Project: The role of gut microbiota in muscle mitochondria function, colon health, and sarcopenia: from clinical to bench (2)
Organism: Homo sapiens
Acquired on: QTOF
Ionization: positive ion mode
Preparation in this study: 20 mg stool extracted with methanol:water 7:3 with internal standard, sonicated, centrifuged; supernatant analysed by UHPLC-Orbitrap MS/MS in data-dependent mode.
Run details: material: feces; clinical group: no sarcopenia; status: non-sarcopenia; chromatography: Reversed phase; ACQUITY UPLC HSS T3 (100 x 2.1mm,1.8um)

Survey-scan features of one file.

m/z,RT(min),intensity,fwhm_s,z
365.193,5.27,7.2e2,15,-
818.160,5.27,6.8e2,2,3
618.381,5.27,5.8e2,2,-
618.132,5.27,5.3e2,2,-
617.142,5.27,4.3e2,2,-
239.163,5.27,4.2e2,10,-
383.203,5.27,3.9e2,14,-
85.065,5.27,3.1e2,5,-
81.070,5.28,5.3e2,39,-
279.157,5.28,5.0e2,32,-
628.399,5.28,4.6e2,2,-
249.147,5.28,4.3e2,23,-
281.174,5.28,4.2e2,25,-
327.216,5.28,3.5e2,3,-
629.136,5.29,6.4e2,2,2
628.148,5.29,6.2e2,2,-
832.838,5.29,5.7e2,2,3
831.184,5.29,5.6e2,2,3
227.164,5.29,4.5e2,23,-
630.627,5.29,3.6e2,2,-
629.387,5.30,7.9e2,2,-
323.184,5.30,7.8e2,24,-
261.101,5.30,2.7e2,5,-
321.180,5.30,1.4e3,3,-
640.394,5.30,9.1e2,3,-
377.279,5.30,9.1e2,3,-
639.155,5.30,8.5e2,3,-
640.644,5.30,7.2e2,2,-
847.512,5.30,6.5e2,3,3
845.858,5.30,5.8e2,3,3
360.238,5.30,4.9e2,27,-
638.905,5.30,4.9e2,2,2
130.159,5.30,4.2e2,28,-
641.633,5.30,3.9e2,3,-
255.159,5.30,3.5e2,13,-
222.147,5.30,3.4e2,10,-
300.216,5.30,3.1e2,12,-
862.187,5.31,1.1e3,3,3
860.536,5.31,7.2e2,2,3
200.165,5.31,6.8e2,12,-
650.161,5.31,6.7e2,3,-
652.890,5.31,5.4e2,2,-
649.911,5.31,5.4e2,2,2
652.392,5.31,4.1e2,2,-
863.840,5.31,3.8e2,2,-
651.401,5.32,9.5e2,3,2
651.150,5.32,9.4e2,3,2
652.639,5.32,4.7e2,2,-
662.407,5.33,1.1e3,3,-
662.157,5.33,1.0e3,3,2
335.196,5.33,8.5e2,3,-
210.113,5.33,8.1e2,3,-
876.862,5.33,8.1e2,3,3
663.646,5.33,7.5e2,2,-
875.209,5.33,7.3e2,3,3
660.917,5.33,7.0e2,2,2
663.398,5.33,6.0e2,2,2
389.204,5.33,4.8e2,2,-
878.848,5.33,4.7e2,2,-
879.182,5.33,3.4e2,2,-
661.168,5.34,9.2e2,3,-
547.326,5.34,8.8e2,5,1
893.191,5.34,4.5e2,2,-
662.909,5.34,4.4e2,2,-
195.039,5.35,1.3e3,3,-
673.414,5.35,1.3e3,3,2
673.163,5.35,1.2e3,3,2
672.175,5.35,1.2e3,3,2
891.539,5.35,9.6e2,3,3
889.886,5.35,9.0e2,3,3
674.652,5.35,8.0e2,2,-
671.924,5.35,7.1e2,3,2
189.022,5.35,5.9e2,2,-
351.214,5.35,4.9e2,6,-
271.024,5.35,4.9e2,2,-
317.149,5.35,4.7e2,3,-
906.214,5.35,1.2e3,3,3
685.659,5.35,9.0e2,3,2
674.403,5.35,7.6e2,3,2
688.412,5.35,5.8e2,2,-
911.873,5.35,3.9e2,2,-
684.169,5.36,1.3e3,3,2
904.561,5.36,1.2e3,3,3
683.182,5.36,1.2e3,3,2
682.930,5.36,8.4e2,3,2
685.410,5.36,7.8e2,3,2
907.866,5.36,5.2e2,2,3
549.340,5.36,4.2e2,3,-
689.653,5.36,3.4e2,2,-
688.663,5.36,3.2e2,2,-
695.177,5.37,1.6e3,3,2
919.237,5.37,1.2e3,3,3
920.889,5.37,1.2e3,3,3
241.097,5.37,1.1e3,3,-
696.415,5.37,9.0e2,3,2
922.875,5.37,7.6e2,3,3
699.671,5.37,4.8e2,2,-
697.905,5.37,4.5e2,2,-
697.167,5.37,4.5e2,2,-
926.213,5.37,2.9e2,2,3
696.666,5.38,1.4e3,3,-
935.564,5.38,1.3e3,3,3
693.937,5.38,1.2e3,3,2
711.665,5.38,5.0e2,2,-
700.409,5.38,4.7e2,2,2
700.660,5.38,4.4e2,2,-
568.756,5.38,4.1e2,2,-
704.943,5.39,1.6e3,2,2
707.672,5.39,1.5e3,3,2
933.912,5.39,1.2e3,3,3
707.423,5.39,1.2e3,3,2
710.427,5.39,6.0e2,2,2
937.219,5.39,6.0e2,3,3
941.223,5.39,5.5e2,2,-
577.560,5.39,5.2e2,2,-
708.910,5.39,4.8e2,2,-
710.175,5.39,3.9e2,2,-
711.421,5.39,3.6e2,2,2
942.876,5.39,3.1e2,2,-
102.969,5.39,2.5e2,6,-
948.588,5.40,1.5e3,3,3
715.950,5.40,1.4e3,3,2
718.431,5.40,1.3e3,3,2
716.702,5.40,9.9e2,3,-
719.180,5.40,7.9e2,2,-
951.894,5.40,7.3e2,2,3
722.924,5.40,6.6e2,2,-
721.683,5.40,6.2e2,2,-
722.672,5.40,6.0e2,3,2
721.432,5.40,5.9e2,2,-
955.898,5.40,5.3e2,2,3
719.917,5.40,5.3e2,2,-
578.551,5.40,5.2e2,2,-
577.359,5.40,4.9e2,2,-
578.350,5.40,4.6e2,2,-
722.422,5.40,4.6e2,2,-
578.751,5.40,2.8e2,2,-
729.437,5.40,1.6e3,3,2
963.262,5.40,1.4e3,3,3
727.709,5.40,1.1e3,3,-
732.439,5.40,8.5e2,3,2
586.365,5.40,7.3e2,3,-
730.925,5.40,6.4e2,3,-
970.574,5.40,6.1e2,3,-
586.566,5.40,5.9e2,2,-
587.356,5.40,5.8e2,2,-
730.677,5.40,5.7e2,2,2
719.671,5.40,4.6e2,2,2
971.893,5.40,3.7e2,2,-
585.374,5.40,3.6e2,2,-
588.348,5.40,3.1e2,2,-
290.269,5.41,1.5e3,3,-
596.161,5.41,8.1e2,3,-
733.678,5.41,7.6e2,3,-
743.446,5.41,7.5e2,3,2
966.569,5.41,7.4e2,3,3
595.370,5.41,6.7e2,3,-
594.970,5.41,5.8e2,2,-
596.362,5.41,5.6e2,2,-
733.430,5.41,5.1e2,2,2
586.163,5.41,5.0e2,2,-
970.907,5.41,4.8e2,2,-
732.187,5.41,4.8e2,2,2
741.685,5.41,4.7e2,2,2
587.557,5.41,4.7e2,2,-
977.937,5.42,1.5e3,3,3
740.444,5.42,1.4e3,3,2
595.171,5.42,9.3e2,3,-
744.685,5.42,8.9e2,2,2
981.245,5.42,7.6e2,2,3
744.438,5.42,7.4e2,2,2
986.899,5.42,5.4e2,2,-
594.178,5.42,4.3e2,2,-
587.156,5.42,4.3e2,3,-
594.377,5.42,4.2e2,2,-
597.151,5.42,3.8e2,2,-
595.571,5.42,3.7e2,2,-
984.914,5.42,3.7e2,2,3
992.613,5.43,1.5e3,3,3
755.691,5.43,1.0e3,2,2
604.176,5.43,8.5e2,3,-
603.776,5.43,8.1e2,2,-
995.922,5.43,8.0e2,2,3
754.453,5.43,7.7e2,3,2
752.938,5.43,7.6e2,3,-
603.975,5.43,7.3e2,3,-
604.377,5.43,6.6e2,2,-
604.967,5.43,6.5e2,3,-
604.768,5.43,6.4e2,3,-
743.194,5.43,6.4e2,2,2
755.444,5.43,6.3e2,2,2
754.200,5.43,6.2e2,3,2
741.931,5.43,5.6e2,2,-
999.923,5.43,5.6e2,2,3
603.186,5.43,5.5e2,2,-
1001.575,5.43,5.1e2,2,-
752.692,5.43,4.9e2,2,-
159.992,5.43,2.7e2,2,-
612.981,5.44,1.0e3,2,-
753.189,5.44,7.3e2,2,-
